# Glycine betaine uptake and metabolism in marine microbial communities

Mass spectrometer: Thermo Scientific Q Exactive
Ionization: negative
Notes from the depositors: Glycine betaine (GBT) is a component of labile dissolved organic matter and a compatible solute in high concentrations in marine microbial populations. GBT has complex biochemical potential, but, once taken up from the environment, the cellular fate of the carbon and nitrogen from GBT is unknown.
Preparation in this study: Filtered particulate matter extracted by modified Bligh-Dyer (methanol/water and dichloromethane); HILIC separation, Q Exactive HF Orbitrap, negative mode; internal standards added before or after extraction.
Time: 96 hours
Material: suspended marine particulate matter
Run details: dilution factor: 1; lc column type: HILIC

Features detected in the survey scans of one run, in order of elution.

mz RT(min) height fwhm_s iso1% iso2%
61.1144 12.59 9.1e5 16 - -
60.8696 12.59 8.8e5 7 - -
190.9742 12.59 1.7e5 21 - -
112.9981 12.59 1.2e5 9 - -
60.9824 12.61 7.2e5 7 - -
105.9347 12.62 3.1e5 9 - -
112.9845 12.62 1.6e5 7 - -
163.0616 12.64 7.1e5 6 - -
122.0348 12.64 5.8e5 7 - -
175.0618 12.64 4.3e5 4 - -
138.0662 12.64 4.1e5 7 - -
111.0189 12.64 2.0e5 10 - -
256.9467 12.64 1.4e5 18 - -
120.0556 12.65 7.6e5 10 - -
136.0506 12.65 7.1e5 4 - -
148.0506 12.65 6.9e5 5 - -
150.0664 12.65 6.5e5 6 - -
157.0510 12.65 6.3e5 9 - -
159.0668 12.65 6.2e5 4 - -
134.0349 12.65 6.1e5 6 - -
171.0668 12.65 6.0e5 7 - -
130.0400 12.65 6.0e5 7 - -
123.0552 12.65 5.6e5 7 - -
82.0286 12.65 5.3e5 11 - -
162.0665 12.65 5.2e5 4 - -
105.0446 12.65 5.1e5 9 - -
186.0779 12.65 5.1e5 12 - -
133.0509 12.65 4.6e5 11 - -
124.0505 12.65 4.4e5 4 - -
110.0348 12.65 4.1e5 4 - -
111.0552 12.65 3.8e5 6 - -
93.0082 12.65 3.4e5 8 - -
149.0459 12.65 3.0e5 11 - -
116.0243 12.65 2.9e5 6 - -
108.0191 12.65 2.8e5 9 - -
90.0085 12.65 2.6e5 13 - -
125.0345 12.65 2.5e5 12 - -
121.0396 12.65 2.4e5 6 - -
200.0936 12.65 1.8e5 8 - -
135.0553 12.65 1.5e5 8 - -
100.0392 12.65 1.3e5 22 - -
76.9901 12.67 3.3e5 101 - -
82.0048 12.67 1.2e5 5 - -
238.9485 12.69 2.1e5 39 - -
108.0555 12.69 1.2e5 8 - -
60.8696 12.70 6.5e5 9 - -
215.0737 12.70 1.9e5 72 - -
61.0358 12.72 3.1e5 23 - -
114.9351 12.72 2.4e5 29 - -
341.1093 12.72 2.0e5 7 - -
101.0345 12.72 1.2e5 6 - -
125.8988 12.72 9.5e4 14 - -
96.9588 12.73 2.3e5 5 - -
416.1453 12.73 2.1e5 7 - -
352.1462 12.75 4.8e5 11 - -
375.1316 12.75 1.9e5 8 - -
375.1187 12.75 1.7e5 13 - -
415.1113 12.75 1.5e5 7 - -
198.0781 12.76 3.1e5 8 - -
172.0621 12.76 2.7e5 14 - -
60.9666 12.78 8.2e5 12 - -
227.9652 12.78 2.4e5 21 - -
61.0089 12.78 1.6e5 10 - -
103.0025 12.79 5.0e5 16 - -
133.9840 12.79 1.1e5 17 - -
89.0232 12.81 1.1e5 19 - -
76.9687 12.82 1.9e5 27 - -
280.9055 12.82 1.3e5 7 - -
61.0173 12.84 4.8e5 13 - -
61.9984 12.84 2.3e5 11 - -
116.9334 12.84 1.0e5 11 - -
61.0269 12.86 3.6e5 39 - -
135.9441 12.87 1.3e5 17 - -
87.0188 12.92 1.7e5 87 - -
198.0779 12.93 1.7e5 6 - -
177.0773 12.93 1.1e5 6 - -
134.9809 12.93 8.9e4 6 - -
100.9844 12.95 3.7e5 31 - -
227.9637 12.96 2.2e5 7 - -
85.0283 12.98 1.3e5 14 - -
61.0358 13.00 3.0e5 29 - -
210.0590 13.00 1.5e5 47 - -
190.9743 13.00 1.3e5 27 - -
112.9844 13.00 1.2e5 7 - -
227.9675 13.01 2.2e5 30 - -
112.9981 13.01 1.5e5 26 - -
101.0232 13.03 1.4e5 7 - -
203.9284 13.03 1.3e5 9 - -
60.9823 13.04 9.0e5 7 - -
61.0172 13.04 5.3e5 4 - -
132.9833 13.04 3.9e5 63 - -
61.0037 13.04 3.2e5 24 - -
66.0085 13.06 2.6e5 8 - -
280.9055 13.06 2.2e5 17 - -
92.0494 13.06 1.7e5 37 - -
80.9156 13.06 1.4e5 10 - -
96.0079 13.06 1.0e5 19 - -
100.0029 13.06 7.8e4 8 - -
156.9422 13.07 2.4e5 54 - -
246.9299 13.07 2.1e5 71 - -
256.9465 13.07 1.3e5 15 - -
61.0268 13.09 3.1e5 21 - -
60.9787 13.09 2.6e5 30 - -
214.0804 13.09 1.7e5 105 - -
133.9841 13.09 1.2e5 7 - -
157.0115 13.10 1.4e5 21 - -
188.9538 13.12 1.9e5 47 - -
95.9790 13.12 9.9e4 7 - -
184.0621 13.14 1.2e5 14 - -
146.0350 13.14 1.0e5 7 - -
180.9574 13.15 3.0e5 49 - -
198.0780 13.15 2.4e5 7 - -
80.9155 13.15 1.3e5 6 - -
272.9243 13.17 1.6e5 37 - -
72.0079 13.18 1.4e5 13 - -
200.9859 13.18 1.1e5 7 - -
100.0392 13.18 1.1e5 9 - -
61.0166 13.20 8.9e5 10 - -
117.0182 13.20 1.7e5 30 - -
172.9760 13.21 2.6e5 23 - -
131.0353 13.24 6.6e5 17 - -
148.9609 13.24 3.3e5 100 - -
144.0557 13.24 2.6e5 9 - -
125.0345 13.24 1.4e5 14 - -
148.0506 13.29 7.8e5 7 - -
105.0446 13.29 7.1e5 12 - -
130.0400 13.29 6.2e5 7 - -
173.0825 13.29 2.8e5 14 - -
216.0887 13.29 2.6e5 7 - -
205.1593 13.29 2.4e5 53 - -
225.0889 13.29 1.5e5 8 - -
222.9146 13.29 1.5e5 17 - -
265.9104 13.31 1.3e5 13 - -
61.0042 13.32 4.9e5 5 - -
61.0359 13.34 3.4e5 7 - -
61.0367 13.34 1.4e5 6 - -
101.0344 13.34 1.1e5 9 - -
171.9905 13.35 5.2e5 9 - -
82.0398 13.37 5.4e5 4 - -
61.0174 13.37 4.8e5 9 - -
122.0348 13.37 4.4e5 7 - -
238.9485 13.37 2.6e5 31 - -
140.9646 13.40 3.9e5 37 - -
116.9274 13.42 2.8e5 24 - -
206.9519 13.42 1.8e5 47 - -
60.9671 13.43 6.7e5 3 - -
198.9555 13.45 1.3e5 5 - -
227.9628 13.47 2.1e5 8 - -
149.0082 13.47 1.1e5 10 - -
222.9143 13.50 1.4e5 8 - -
190.9743 13.51 2.1e5 22 - -
131.0353 13.53 7.5e5 4 - -
157.0511 13.53 6.4e5 5 - -
101.0232 13.53 1.7e5 7 - -
227.9658 13.54 2.3e5 41 - -
256.9466 13.54 1.3e5 9 - -
100.0029 13.56 1.4e5 15 - -
105.0446 13.59 8.6e5 13 - -
60.8696 13.59 8.0e5 9 - -
97.0395 13.59 4.1e5 23 - -
85.0283 13.59 1.3e5 19 - -
61.9984 13.61 1.6e5 11 - -
157.0511 13.62 8.7e5 6 - -
121.0508 13.62 8.5e5 5 - -
163.0616 13.62 8.1e5 6 - -
118.0400 13.62 7.4e5 7 - -
133.0509 13.62 6.8e5 6 - -
171.0668 13.62 6.1e5 11 - -
186.0778 13.62 5.6e5 16 - -
107.0239 13.62 5.4e5 9 - -
175.0618 13.62 5.0e5 11 - -
162.0664 13.62 4.6e5 14 - -
147.0666 13.62 4.5e5 7 - -
121.0396 13.62 4.4e5 8 - -
189.0775 13.62 4.3e5 9 - -
190.0727 13.62 3.7e5 7 - -
187.0619 13.62 3.6e5 11 - -
198.0779 13.62 3.4e5 7 - -
144.0557 13.62 3.4e5 12 - -
177.0775 13.62 3.3e5 13 - -
161.0459 13.62 3.3e5 8 - -
149.0459 13.62 3.1e5 7 - -
116.0243 13.62 2.8e5 11 - -
216.0887 13.62 2.7e5 9 - -
202.0728 13.62 2.7e5 11 - -
172.0621 13.62 2.7e5 17 - -
173.0824 13.62 2.7e5 9 - -
119.0240 13.62 2.6e5 12 - -
146.0714 13.62 2.5e5 17 - -
134.0714 13.62 2.2e5 12 - -
152.0457 13.62 2.1e5 14 - -
184.0621 13.62 2.1e5 11 - -
108.0555 13.62 2.0e5 6 - -
185.0825 13.62 1.8e5 9 - -
113.0345 13.62 1.6e5 10 - -
174.0776 13.62 1.5e5 9 - -
120.0556 13.64 8.2e5 12 - -
122.0349 13.64 8.1e5 6 - -
134.0350 13.64 7.7e5 6 - -
82.0398 13.64 7.7e5 9 - -
